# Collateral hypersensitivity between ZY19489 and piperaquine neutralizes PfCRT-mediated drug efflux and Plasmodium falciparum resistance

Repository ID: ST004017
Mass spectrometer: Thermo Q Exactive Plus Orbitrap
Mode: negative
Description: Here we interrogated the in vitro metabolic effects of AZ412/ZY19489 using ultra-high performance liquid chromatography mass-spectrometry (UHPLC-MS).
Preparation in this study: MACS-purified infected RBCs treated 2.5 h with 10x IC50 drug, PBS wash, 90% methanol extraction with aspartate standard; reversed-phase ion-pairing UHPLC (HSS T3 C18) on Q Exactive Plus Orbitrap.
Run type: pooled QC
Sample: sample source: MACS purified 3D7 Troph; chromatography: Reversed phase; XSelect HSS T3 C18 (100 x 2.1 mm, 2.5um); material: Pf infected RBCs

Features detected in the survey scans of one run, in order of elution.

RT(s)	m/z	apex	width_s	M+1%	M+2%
919	442.209	5.0e5	5	23	-
919	471.225	1.2e5	5	27	-
919	226.070	8.0e4	5	-	-
919	304.554	7.9e4	6	-	-
920	279.107	1.7e5	7	-	-
920	166.088	5.9e4	10	-	-
920	143.072	4.8e5	119	-	-
920	186.114	2.7e5	14	10	-
920	278.111	8.6e4	8	-	-
921	657.943	1.2e5	6	-	-
921	197.082	6.5e4	15	-	-
922	225.114	5.3e5	7	12	-
922	261.135	1.0e5	8	-	-
922	503.960	8.8e4	7	-	-
922	203.093	6.3e4	20	-	-
923	465.983	2.3e5	7	-	-
923	243.172	9.3e4	23	-	-
923	258.208	6.5e4	10	-	-
923	170.119	3.8e5	54	11	-
923	233.104	2.7e5	17	-	-
923	198.114	2.0e5	37	-	-
923	188.093	1.7e5	7	-	-
923	155.002	1.3e5	74	-	-
923	204.124	8.5e4	14	-	-
923	127.002	8.1e4	62	-	-
924	256.960	9.2e4	10	-	-
924	302.162	7.2e4	38	-	-
924	627.124	6.0e4	6	-	-
925	214.969	1.0e5	10	-	-
925	328.250	9.8e4	13	23	-
926	217.072	5.7e5	6	11	-
926	168.103	2.1e5	8	-	-
926	189.077	1.6e5	7	-	-
926	399.324	1.4e5	8	26	-
926	579.029	1.3e5	6	-	-
926	282.208	1.1e5	30	18	-
926	290.198	7.9e4	13	-	-
926	281.123	8.5e4	6	-	-
927	153.016	9.5e4	21	-	-
927	543.967	9.3e4	5	-	-
927	152.019	7.4e4	23	-	-
927	202.988	5.9e4	69	-	-
928	227.129	1.6e5	7	-	-
928	495.082	1.2e5	6	-	-
928	276.107	8.7e4	6	-	-
928	202.109	8.1e4	11	-	-
928	159.067	2.4e5	6	-	-
928	481.085	2.1e5	9	18	-
928	506.974	9.9e4	5	-	-
928	443.230	7.1e4	9	-	-
929	457.246	1.4e5	9	26	-
929	142.088	1.1e5	8	-	-
929	439.160	1.1e5	8	-	-
929	385.188	1.6e5	8	20	-
929	367.139	6.2e4	9	-	-
930	163.062	2.1e5	5	-	-
930	127.077	2.1e5	5	-	-
930	323.132	1.7e5	9	16	18
930	123.626	1.1e5	5	-	-
930	169.051	9.3e4	4	-	-
930	137.025	9.2e4	4	-	-
930	179.484	7.1e4	5	-	-
930	337.147	7.1e4	10	-	-
930	374.927	6.9e4	7	-	-
931	274.167	5.4e5	24	17	-
931	388.946	3.7e5	6	-	-
931	462.899	1.8e5	7	-	-
931	344.136	1.4e5	8	16	-
931	305.161	1.2e5	8	-	-
931	362.921	1.1e5	7	-	-
931	360.131	9.8e4	8	-	-
931	290.949	8.5e4	6	-	-
931	203.093	6.0e4	4	-	-
931	402.996	9.2e4	6	-	-
931	364.878	8.7e4	4	-	-
932	504.945	1.8e5	8	12	-
932	603.263	1.2e5	8	36	-
932	585.077	6.5e4	6	18	-
932	748.923	3.1e5	5	17	9
932	552.894	2.0e5	5	-	-
932	411.146	1.0e5	11	12	21
932	571.080	9.1e4	5	17	-
932	595.277	8.2e4	8	36	-
932	706.877	7.6e4	5	-	-
932	638.032	7.4e4	6	-	-
932	395.153	7.2e4	6	-	-
933	658.927	2.0e5	7	11	-
933	264.960	1.7e5	6	-	-
933	387.167	1.0e5	6	-	-
933	410.149	7.8e4	10	16	16
933	297.144	7.4e4	6	-	-
935	300.219	9.2e4	8	19	-
936	771.950	2.7e5	7	16	6
936	400.946	2.3e5	6	8	-
938	744.086	5.7e5	7	25	7
938	303.193	2.9e5	12	-	-
939	286.167	1.6e5	14	-	-
939	703.936	1.4e5	9	13	-
939	620.428	1.2e5	6	10	-
939	603.958	2.1e5	6	15	8
939	524.963	8.5e4	5	-	-
940	734.866	3.3e5	8	13	5
940	621.931	6.6e4	7	14	27
941	480.984	5.4e5	6	11	2
941	366.929	1.5e5	8	-	-
942	306.193	7.6e4	13	15	-
942	489.995	2.9e5	6	12	2
944	357.277	8.5e4	11	21	-
946	282.149	2.3e5	12	14	33
948	411.397	7.9e4	17	28	-
949	373.152	2.8e5	8	18	2
949	313.130	2.6e5	7	17	-
951	264.138	1.2e5	12	15	35
952	415.356	1.9e5	16	25	3
952	301.251	1.9e5	10	18	-
952	361.272	9.9e4	10	21	-
955	652.213	8.8e4	7	28	6
956	275.070	1.1e5	6	13	-
961	392.265	2.4e5	12	16	-
961	391.268	1.0e5	12	16	36
962	360.183	9.2e4	7	11	-
962	359.186	6.7e4	7	11	15
963	300.255	1.8e5	12	-	-
963	256.229	3.2e5	8	16	-
964	348.150	1.1e5	13	18	6
965	298.239	7.6e4	16	20	-
965	323.132	5.9e4	7	18	-
965	343.141	6.7e5	7	17	1
965	371.060	2.3e5	6	19	5
965	411.146	2.2e5	7	16	-
965	410.150	1.6e5	7	16	22
965	495.082	9.6e4	7	19	-
965	272.115	8.7e4	7	14	-
965	367.139	5.8e4	7	16	-
966	333.112	3.2e5	7	18	31
967	263.035	3.2e5	27	-	-
968	262.039	5.1e5	154	-	-
968	272.224	6.7e4	9	15	-
972	272.151	8.0e4	11	15	-
972	594.006	6.5e4	7	17	-
973	397.308	1.6e5	10	25	-
974	399.324	2.0e5	14	25	3
974	385.309	1.2e5	13	23	-
976	270.208	1.3e5	10	16	-
976	375.280	5.9e4	13	22	35
977	260.187	1.0e5	21	15	-
978	356.209	1.1e5	10	24	-
978	535.086	8.8e4	7	44	-
978	254.213	8.6e4	8	17	-
978	268.229	7.1e4	9	17	-
978	296.188	2.6e5	7	17	-
980	292.139	7.4e4	8	-	-
980	415.319	6.6e4	14	27	-
981	350.199	6.2e4	6	17	-
982	293.080	1.8e5	5	16	-
982	364.214	1.3e5	6	22	-
982	263.112	7.9e4	7	11	-
982	250.182	9.1e4	8	15	-
988	388.272	1.3e5	10	23	-
988	287.129	9.0e4	10	12	-
989	273.114	5.4e5	9	9	8
989	319.214	5.2e5	6	17	-
989	272.117	4.1e5	9	8	12
989	327.200	2.9e5	6	17	-
989	316.125	1.4e5	10	8	9
989	357.050	1.1e5	8	10	-
989	341.196	1.1e5	6	19	-
989	271.121	9.8e4	9	9	35
989	326.203	7.3e4	6	14	68
989	286.133	7.1e4	9	9	15
990	264.132	3.5e5	10	9	19
990	517.424	1.1e5	7	32	-
990	317.121	1.4e5	10	9	6
990	432.262	6.1e4	7	22	-
991	261.135	8.8e4	7	13	-
992	256.156	1.0e5	10	13	-
993	339.146	7.6e4	7	21	-
994	808.121	6.2e4	7	22	-
995	286.240	6.3e5	9	17	1
995	392.265	1.3e5	9	17	-
995	264.245	6.3e4	12	19	-
997	391.268	6.4e4	9	15	34
997	296.188	1.4e5	10	16	-
997	300.219	1.0e5	10	19	-
997	355.141	8.4e4	13	20	-
1001	359.126	1.2e5	7	21	-
1001	357.313	4.9e5	22	21	2
1001	406.282	1.9e5	9	23	3
1001	393.290	6.4e4	24	25	32
1002	282.149	3.3e5	9	13	32
1002	360.183	9.9e4	9	12	-
1002	359.186	7.5e4	9	14	16
1002	292.177	7.4e4	10	15	-
1003	268.229	1.9e5	9	17	-
1003	272.168	7.6e4	12	-	-
1005	355.262	1.8e5	10	20	-
1006	258.172	9.5e4	12	13	-
1006	299.235	6.0e4	31	18	-
1007	279.107	8.3e4	7	9	-
1007	634.323	4.0e5	9	32	6
1007	413.340	7.5e4	12	25	-
1008	287.198	3.8e5	11	16	-
1009	259.167	2.7e5	12	14	-
1009	263.154	8.7e4	10	-	-
1009	273.183	7.6e4	12	18	-
1010	306.155	6.8e4	7	-	-
1012	339.146	5.9e4	7	20	-
1014	345.277	9.9e4	16	-	-
1014	261.042	3.1e5	155	-	-
1014	285.256	9.5e4	14	17	-
1014	459.309	7.0e4	7	25	-
1015	317.158	4.3e5	8	1	24
1015	294.133	1.8e5	7	14	-
1015	305.050	1.2e5	81	-	-
1015	425.267	6.5e4	6	29	-
1016	263.035	3.2e5	53	-	-
1017	307.042	9.0e4	81	-	-
1020	326.198	1.8e5	10	19	-
1020	306.046	1.6e5	81	-	-
1022	254.141	2.1e5	8	15	-
1022	302.198	1.6e5	18	18	-
1022	268.120	9.6e4	7	14	-
1026	355.141	1.1e5	9	19	-
1026	294.112	6.3e4	8	10	27
1026	250.182	6.4e4	9	17	-
1028	351.266	9.4e4	10	25	-
1030	392.265	1.6e5	7	18	-
1030	892.409	1.3e5	7	44	13
1030	445.701	7.8e4	8	53	-
1030	391.268	7.4e4	7	16	39
1031	310.239	2.3e5	8	20	-
1032	405.284	5.7e5	7	-	-
1032	404.287	6.9e4	7	-	-
1032	268.193	6.2e4	11	16	-
1033	382.259	7.7e4	8	23	-
1035	660.247	1.4e5	7	30	6
1035	303.193	1.1e5	12	16	-
1035	324.255	9.4e4	8	23	-
1037	317.245	3.3e5	7	19	-
1037	333.151	8.7e4	11	-	-
1037	529.424	7.8e4	8	27	-
1037	334.148	8.8e4	10	-	-
1037	290.140	6.8e4	14	10	19
1038	261.135	8.8e4	9	12	-
1038	252.198	6.7e4	10	16	-
1039	274.167	6.2e5	10	14	-
1039	264.138	2.7e5	9	12	33
1039	426.108	5.9e4	8	-	-
1040	397.308	2.0e5	18	25	-
1040	342.230	1.9e5	11	20	-
1041	284.188	6.6e5	7	16	-
1041	429.371	1.4e5	13	24	-
1041	499.413	1.1e5	8	29	-
1041	256.120	8.1e4	9	13	-
1043	376.270	1.9e5	12	15	-
1043	375.273	8.7e4	12	18	32
1043	366.233	8.3e4	13	-	-
1043	352.248	7.8e4	14	18	-
1043	332.263	3.0e5	14	18	3
1043	331.266	7.1e4	13	-	-
1045	284.224	5.2e5	9	18	-
1046	278.177	3.0e5	9	17	-
1048	483.418	7.1e4	6	29	-
1048	271.240	9.5e4	9	15	-
1048	331.261	6.7e4	10	-	-
1050	258.135	2.9e5	8	14	-
1050	258.172	2.0e5	10	14	-
1050	334.186	1.2e5	8	11	-
1050	333.190	5.9e4	8	-	-
1050	250.182	3.0e5	8	15	-
1050	385.309	1.9e5	10	23	-
1050	375.280	1.7e5	9	23	32
1051	339.303	1.1e5	10	23	-
1053	288.146	8.6e4	7	13	-
1054	383.293	6.9e4	31	-	-
1054	529.014	1.6e5	6	19	-
1054	379.298	8.0e4	7	22	-
1056	359.256	2.8e5	15	20	-
1056	270.136	1.2e5	16	13	-
1056	289.128	1.1e5	6	-	-
1056	332.209	9.9e4	8	17	-
1057	358.908	7.5e4	79	-	-
1058	293.140	1.5e5	7	18	20
1058	334.150	7.6e4	7	-	-
1058	338.199	1.7e5	7	19	-
1058	441.298	1.3e5	6	25	-
1058	425.304	7.3e4	7	25	-
1059	317.158	6.1e5	7	8	24
1059	425.267	2.7e5	5	23	-
1059	294.133	2.3e5	7	13	-
1059	410.077	1.4e5	7	13	-
1059	316.162	7.3e4	7	-	-
1059	346.147	7.3e4	7	12	-
1059	255.172	7.2e4	21	14	-
1059	447.249	6.6e4	5	20	-
1060	439.283	1.4e5	6	24	-
1060	422.304	1.3e5	5	25	-
1060	459.308	6.7e4	7	18	-
1061	457.403	8.8e4	9	26	-
1062	343.261	1.6e5	9	19	-
1063	700.315	3.9e5	6	33	6
1063	266.213	1.2e5	8	18	-
1064	296.187	5.2e5	7	17	-
1064	260.151	3.2e5	7	14	-
1064	428.314	8.0e4	8	24	-
1065	332.263	4.0e5	7	16	-
1065	376.270	1.4e5	6	15	-
1065	331.266	9.3e4	6	10	69
1065	366.233	8.9e4	7	16	-
1065	356.209	2.5e5	8	19	-
1065	352.248	7.5e4	6	23	-
1065	279.020	6.7e4	5	-	-
1065	375.273	6.7e4	6	-	-
1066	261.135	3.8e5	6	14	-
1066	314.198	2.4e5	7	16	-
1066	328.250	1.5e5	7	19	-
1066	530.175	1.2e5	4	27	38
1066	282.135	1.2e5	6	16	-
1066	260.187	8.9e4	17	14	-
1067	289.214	6.2e4	8	-	-
1067	368.151	6.9e4	6	-	-
1068	270.136	1.5e5	6	13	-
1068	370.223	1.7e5	4	15	-
1068	369.226	7.5e4	4	-	-
1069	282.245	2.8e5	5	17	-
1069	338.271	2.1e5	5	20	-
1069	326.216	1.1e5	4	18	-
1070	284.187	6.5e5	7	16	-
1070	278.117	2.6e5	7	-	-
1070	256.120	1.0e5	7	-	-
1070	280.114	7.5e4	6	-	-
1070	302.162	6.4e4	17	-	-
1071	441.335	3.9e5	7	25	-
1071	404.170	2.8e5	8	10	-
1071	459.309	1.4e5	7	21	-
1071	400.235	1.3e5	8	23	-
1071	523.340	1.2e5	6	25	-
1071	483.308	8.2e4	6	23	-
1071	454.329	7.9e4	8	30	-
1071	257.151	6.7e4	7	-	-
1071	467.278	6.4e4	5	-	-
1072	322.134	6.0e5	8	14	5
1072	436.320	5.5e5	5	21	-
1072	288.163	4.3e5	5	-	-
1072	359.166	4.1e5	7	13	17
1072	610.319	3.7e5	5	-	-
1072	385.272	3.1e5	6	18	-
1072	439.283	2.5e5	6	23	-
1072	403.173	2.5e5	8	-	-
1072	527.408	2.2e5	5	34	-
1072	473.324	2.2e5	8	25	-
1072	439.319	2.0e5	9	28	-
1072	262.122	1.9e5	6	15	-
1072	386.256	1.9e5	8	23	-
1072	566.456	1.7e5	6	32	-
1072	413.311	1.7e5	4	-	-
1072	345.190	1.2e5	8	-	-
1072	566.312	1.2e5	5	-	-
1072	358.170	1.0e5	6	-	-
1072	290.159	1.0e5	6	-	-
1072	284.104	9.0e4	8	-	-
1072	467.314	8.6e4	6	33	19
1072	416.190	8.2e4	10	-	-
1072	509.325	7.8e4	6	25	-
1072	287.167	7.6e4	6	-	-
1072	466.330	7.6e4	6	42	-
1072	399.251	7.4e4	6	-	-
1072	636.498	6.9e4	6	39	-
1072	511.340	6.7e4	6	31	-
1072	452.315	6.6e4	6	-	-
1072	494.325	6.6e4	5	34	-
1073	360.163	5.5e5	7	13	4
1073	424.092	4.5e5	8	15	-
1073	611.315	3.3e5	5	26	6
1073	525.356	2.6e5	6	32	-
1073	346.186	2.6e5	8	-	-
1073	366.141	1.6e5	8	11	-
1073	609.323	1.5e5	5	-	-
1073	567.308	1.3e5	5	30	-
1073	334.175	1.0e5	10	-	-
1073	441.299	8.6e4	12	-	-
1073	324.123	8.5e4	6	-	-
1073	495.309	7.8e4	6	-	-
1073	327.194	6.1e4	33	-	-
1073	413.304	1.8e5	8	-	-
1073	374.178	7.1e4	6	-	-
1074	522.356	1.0e5	6	41	-
1074	552.440	6.7e4	7	42	-
1074	264.119	5.9e4	8	-	-
1074	471.309	2.8e5	7	28	-
1074	526.424	1.8e5	7	30	-
1074	471.345	1.2e5	7	26	-
1074	402.175	9.5e4	9	-	-
1074	415.193	8.5e4	9	-	-
1074	526.387	6.1e4	9	30	-
1075	253.156	5.6e5	6	13	-
1075	330.178	4.0e5	10	-	-
1075	385.309	3.1e5	15	26	-
1075	457.330	1.8e5	7	25	-
1075	401.177	1.0e5	9	-	-
